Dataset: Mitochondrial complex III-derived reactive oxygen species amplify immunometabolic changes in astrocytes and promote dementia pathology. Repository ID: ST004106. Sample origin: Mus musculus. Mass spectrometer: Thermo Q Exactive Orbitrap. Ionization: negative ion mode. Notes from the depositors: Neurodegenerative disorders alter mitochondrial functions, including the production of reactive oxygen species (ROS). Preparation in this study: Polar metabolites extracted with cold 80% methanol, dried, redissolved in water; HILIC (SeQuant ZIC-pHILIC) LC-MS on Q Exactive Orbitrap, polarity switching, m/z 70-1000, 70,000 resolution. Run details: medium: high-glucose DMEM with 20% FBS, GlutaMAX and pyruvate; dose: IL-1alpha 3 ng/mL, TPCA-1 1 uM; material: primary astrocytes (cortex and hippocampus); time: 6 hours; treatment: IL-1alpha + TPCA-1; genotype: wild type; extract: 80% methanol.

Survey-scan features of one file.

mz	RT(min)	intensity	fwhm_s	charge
145.014	12.81	7.8e6	10	1
196.894	12.81	2.9e6	35	-
101.024	12.81	2.1e6	20	1
163.025	12.83	1.8e6	11	1
115.004	12.92	2.8e6	5	-
412.882	12.94	1.4e6	48	-
122.025	12.98	6.0e5	12	-
88.040	12.98	5.7e5	12	-
238.977	13.00	1.6e6	14	1
237.980	13.00	4.1e5	14	-
96.969	13.02	2.8e7	20	-
184.001	13.02	1.1e6	12	1
275.021	13.04	1.4e6	11	1
230.991	13.04	7.5e5	19	1
141.017	13.06	1.6e6	51	-
133.014	13.08	1.1e8	11	1
168.991	13.08	4.9e5	15	-
115.004	13.12	7.5e6	20	1
133.010	13.12	6.2e5	7	-
122.025	13.12	5.4e5	82	-
71.014	13.14	5.6e5	16	-
88.040	13.14	5.4e5	7	-
603.965	13.18	4.0e5	21	-
723.911	13.21	7.3e5	22	1
281.463	13.21	6.2e5	15	2
505.988	13.23	1.2e7	17	1
263.475	13.23	1.2e7	15	2
587.978	13.23	4.9e6	15	1
293.486	13.23	4.8e6	15	2
264.473	13.23	1.6e6	15	1
426.022	13.23	1.5e6	15	1
312.463	13.23	1.4e6	13	2
294.484	13.23	7.1e5	15	2
117.019	13.23	7.1e5	7	-
516.972	13.23	4.1e5	10	2
201.025	13.25	2.3e6	279	1
625.933	13.25	1.0e6	18	1
155.002	13.27	1.2e6	43	-
565.047	13.29	1.7e7	15	1
117.019	13.29	6.9e5	261	-
